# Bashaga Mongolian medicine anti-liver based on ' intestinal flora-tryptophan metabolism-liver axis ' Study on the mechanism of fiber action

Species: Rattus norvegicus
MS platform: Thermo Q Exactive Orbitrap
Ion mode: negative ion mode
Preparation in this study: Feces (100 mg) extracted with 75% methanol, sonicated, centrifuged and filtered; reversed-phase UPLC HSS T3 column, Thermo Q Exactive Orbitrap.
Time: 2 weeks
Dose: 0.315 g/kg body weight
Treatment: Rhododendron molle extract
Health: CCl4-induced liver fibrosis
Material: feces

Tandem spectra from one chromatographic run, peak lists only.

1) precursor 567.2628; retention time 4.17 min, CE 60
m/e|Relative intensity
61.9870|18
79.9559|38
80.9636|8
95.9508|16
96.9586|100
567.2628|8

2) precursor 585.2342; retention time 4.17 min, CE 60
m/e|Relative intensity
55.9419|8
59.0124|10
61.9869|100
79.9558|41
80.9635|34
96.9585|39
107.0489|10
109.0286|11
121.0280|12
135.0440|33
149.0599|11
160.0514|10
374.3144|8

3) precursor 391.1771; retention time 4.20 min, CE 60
m/e|Relative intensity
70.9427|8
75.8987|7
79.9557|73
80.9636|92
109.0280|100
137.0231|50
313.3901|9

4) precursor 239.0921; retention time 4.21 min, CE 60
m/e|Relative intensity
61.9867|16
79.9558|11
80.9637|13
101.9235|100
105.8518|10
107.0488|10
159.1555|9
223.0236|12

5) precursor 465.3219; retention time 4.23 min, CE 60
m/e|Relative intensity
61.9870|100
66.0337|10
79.9557|57
80.9634|48
96.9587|21
110.0743|11
207.0812|10
252.8271|11
446.1635|10

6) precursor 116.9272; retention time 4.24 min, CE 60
m/e|Relative intensity
99.9243|100
100.9245|11
116.9271|16

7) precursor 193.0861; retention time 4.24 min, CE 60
m/e|Relative intensity
56.2308|9
61.9869|27
77.8574|9
89.5715|10
92.3417|18
101.9235|100
129.2488|11
178.9163|12

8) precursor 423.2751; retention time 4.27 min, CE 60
m/e|Relative intensity
57.0330|27
59.0122|25
61.9868|17
69.0329|77
79.9557|38
80.9637|37
83.0486|27
88.0759|15
95.0484|24
107.0486|18
114.0043|17
134.0968|19
158.8400|18
196.9375|16
423.2735|100

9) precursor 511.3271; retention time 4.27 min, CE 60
m/e|Relative intensity
61.9868|38
79.9557|100
80.9636|86
96.9585|68
240.8448|17
462.6741|19

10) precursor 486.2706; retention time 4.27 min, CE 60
m/e|Relative intensity
61.9869|100
79.9558|42
80.9636|4
96.9587|21

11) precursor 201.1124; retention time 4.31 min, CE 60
m/e|Relative intensity
58.3649|26
64.7144|24
92.3433|100
105.1144|20
156.6570|24

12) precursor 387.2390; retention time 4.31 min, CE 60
m/e|Relative intensity
79.9559|100
96.9586|55
116.9307|47
259.7538|57
295.1067|50

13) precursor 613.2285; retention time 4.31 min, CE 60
m/e|Relative intensity
61.9868|84
123.0075|41
151.0024|100
201.1203|19
295.1145|23
520.9534|29
543.5394|27

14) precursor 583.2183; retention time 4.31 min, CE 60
m/e|Relative intensity
58.9918|9
61.9870|100
79.9555|25
80.9638|14
87.0488|11
93.9283|12
96.0560|12
96.9587|88
109.0285|12
123.0072|22
132.0093|12
147.0441|15
151.0021|30
308.0191|14

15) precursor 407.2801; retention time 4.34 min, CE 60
m/e|Relative intensity
55.0080|10
59.0124|30
61.9868|73
63.9882|10
79.9558|96
80.9637|100
96.9586|58
111.0710|12
200.9214|13
270.0136|15
407.2794|26

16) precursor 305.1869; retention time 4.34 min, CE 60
m/e|Relative intensity
59.0124|100
79.9559|10
96.9589|10
102.0550|7
108.0804|7
133.9727|7
214.7696|8

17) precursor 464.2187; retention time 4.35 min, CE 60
m/e|Relative intensity
59.0123|10
61.9868|11
79.9559|6
80.9638|8
96.9425|5
96.9584|12
116.0493|19
118.0289|12
144.0441|7
160.0393|100

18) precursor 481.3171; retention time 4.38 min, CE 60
m/e|Relative intensity
61.9868|100
76.8767|19
79.9557|91
80.9633|17
87.9187|17
96.9586|33
448.2861|21

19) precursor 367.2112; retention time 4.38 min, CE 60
m/e|Relative intensity
53.6948|34
92.3394|82
92.3454|100
93.2841|37
96.9579|40
101.4372|37
365.3569|49

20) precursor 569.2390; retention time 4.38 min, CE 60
m/e|Relative intensity
61.9868|69
79.9558|37
80.9638|7
93.0331|9
96.9587|73
121.0284|10
145.0281|13
147.0440|55
173.0227|11
174.0310|15
175.0388|100
176.0465|44
357.7124|7
508.9437|7
528.1658|10

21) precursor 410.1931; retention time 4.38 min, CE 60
m/e|Relative intensity
79.9558|45
80.9637|100
96.9586|32

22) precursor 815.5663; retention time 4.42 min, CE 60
m/e|Relative intensity
92.3425|100
95.4911|22
199.4617|21
407.2827|26
492.1481|27
646.0361|26

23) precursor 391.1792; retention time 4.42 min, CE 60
m/e|Relative intensity
63.9609|5
79.9559|68
80.9637|100
96.9587|5
101.9031|4
352.2071|4

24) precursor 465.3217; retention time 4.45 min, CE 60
m/e|Relative intensity
56.9047|18
61.9868|52
78.9576|26
79.9558|100
96.9584|44
261.9500|23
291.0630|26
291.3061|27

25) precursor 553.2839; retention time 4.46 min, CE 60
m/e|Relative intensity
59.0123|5
61.9869|44
79.9559|57
80.9636|7
95.9509|18
96.9586|100
164.9254|4
396.7508|5
424.6732|4

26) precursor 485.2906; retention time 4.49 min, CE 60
m/e|Relative intensity
50.9910|10
61.9869|92
79.9557|70
80.9635|25
96.9584|100
101.9934|12
147.8118|12
157.0498|13
228.8958|12
384.1372|13

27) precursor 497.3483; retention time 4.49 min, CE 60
m/e|Relative intensity
50.9204|19
61.9868|100
79.9561|65
96.9585|91
122.0842|23
221.9075|24
467.1335|22

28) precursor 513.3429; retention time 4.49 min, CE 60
m/e|Relative intensity
61.9868|75
68.1007|12
77.0530|14
79.9558|100
80.9636|24
96.9584|36
116.0141|14
119.9389|18
307.8137|14

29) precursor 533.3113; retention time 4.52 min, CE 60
m/e|Relative intensity
61.9868|100
68.2792|51
158.3010|54
186.5345|61
300.5481|64
400.2116|62

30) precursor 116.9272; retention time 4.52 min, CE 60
m/e|Relative intensity
99.9244|100
100.9245|7
116.9269|15

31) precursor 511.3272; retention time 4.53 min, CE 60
m/e|Relative intensity
61.9868|100
65.9319|14
79.9557|60
96.9585|39
147.9719|18
233.0979|18
468.0562|18

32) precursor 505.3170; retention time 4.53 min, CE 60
m/e|Relative intensity
61.9869|100
81.0586|52
82.9330|45
95.9563|52
96.9582|61
138.0676|49
171.9133|62

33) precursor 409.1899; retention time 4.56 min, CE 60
m/e|Relative intensity
61.9869|5
79.9558|46
80.9637|100
96.9586|48

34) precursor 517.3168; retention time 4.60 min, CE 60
m/e|Relative intensity
61.9868|100
73.0914|59
79.9560|67
96.9586|80
115.9544|65
254.2455|66
467.0573|63
475.0402|72

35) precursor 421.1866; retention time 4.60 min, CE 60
m/e|Relative intensity
61.9869|100
79.9558|17
80.9639|8
93.0329|29
121.0281|10
234.9544|7
271.8055|8

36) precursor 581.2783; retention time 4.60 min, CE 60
m/e|Relative intensity
61.9868|24
79.9558|49
80.9636|9
95.9508|9
96.9587|100
117.0331|17
292.8126|4
545.5801|5

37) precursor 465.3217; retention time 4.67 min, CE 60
m/e|Relative intensity
52.0720|21
57.0330|33
59.0726|23
61.9869|100
79.9561|51
96.9585|44
191.2070|33
465.3205|100

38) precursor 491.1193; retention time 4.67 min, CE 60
m/e|Relative intensity
60.9117|46
61.9868|100
79.9557|56
120.8772|46

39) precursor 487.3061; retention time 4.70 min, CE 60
m/e|Relative intensity
61.9868|14
79.9556|10
96.9585|100
106.9986|7
240.8978|7
244.3027|7

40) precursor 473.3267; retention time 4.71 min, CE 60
m/e|Relative intensity
61.9868|83
96.9586|100
223.8601|52
301.1537|52
377.2829|52
410.0311|56
413.2753|66
419.9166|58
473.3200|61

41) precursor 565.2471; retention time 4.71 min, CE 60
m/e|Relative intensity
61.9867|36
79.9559|100
83.0487|14
95.9508|40
96.9585|48
225.0271|8
347.1079|9

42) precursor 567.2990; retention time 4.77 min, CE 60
m/e|Relative intensity
61.9869|29
79.9559|60
80.9635|10
95.9506|10
96.9586|100
121.8840|4
152.9567|4
225.1945|5
510.9457|5

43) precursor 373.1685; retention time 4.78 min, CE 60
m/e|Relative intensity
79.9558|34
80.9636|100
96.9584|9
127.1409|7

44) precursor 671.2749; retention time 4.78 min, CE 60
m/e|Relative intensity
79.9556|13
80.9636|100

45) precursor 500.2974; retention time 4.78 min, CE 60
m/e|Relative intensity
61.9869|100

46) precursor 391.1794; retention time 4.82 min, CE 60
m/e|Relative intensity
73.0039|9
79.9558|72
80.9638|100
92.3414|42
114.6430|11
118.2143|11
171.2671|12

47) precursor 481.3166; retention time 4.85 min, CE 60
m/e|Relative intensity
61.9868|100
78.9577|51
80.9636|20
88.9301|20
101.9549|21
217.9321|23
218.1678|21
297.1994|25
360.8466|26

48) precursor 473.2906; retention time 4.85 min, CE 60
m/e|Relative intensity
61.9869|47
63.9453|44
73.0279|74
82.9319|44
96.9587|100
159.1503|44
200.7983|48
215.9420|66
250.3157|49
308.2693|46
310.2317|48

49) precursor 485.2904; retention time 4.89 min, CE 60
m/e|Relative intensity
51.4287|37
61.9867|100
62.1564|37
92.3395|46
92.3446|90
96.9587|45
100.2156|43
110.8395|38
111.9796|39
152.3239|43
154.4201|40

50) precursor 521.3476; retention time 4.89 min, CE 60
m/e|Relative intensity
61.9868|100
79.9560|50
96.9586|29
179.2003|23
187.9159|27
264.0720|25
272.7208|36
276.9359|26
365.9458|27
400.1505|29
445.3791|29

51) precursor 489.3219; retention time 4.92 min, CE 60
m/e|Relative intensity
59.0627|14
83.0487|100
210.7960|19
253.9780|18
385.3680|20
394.8297|19
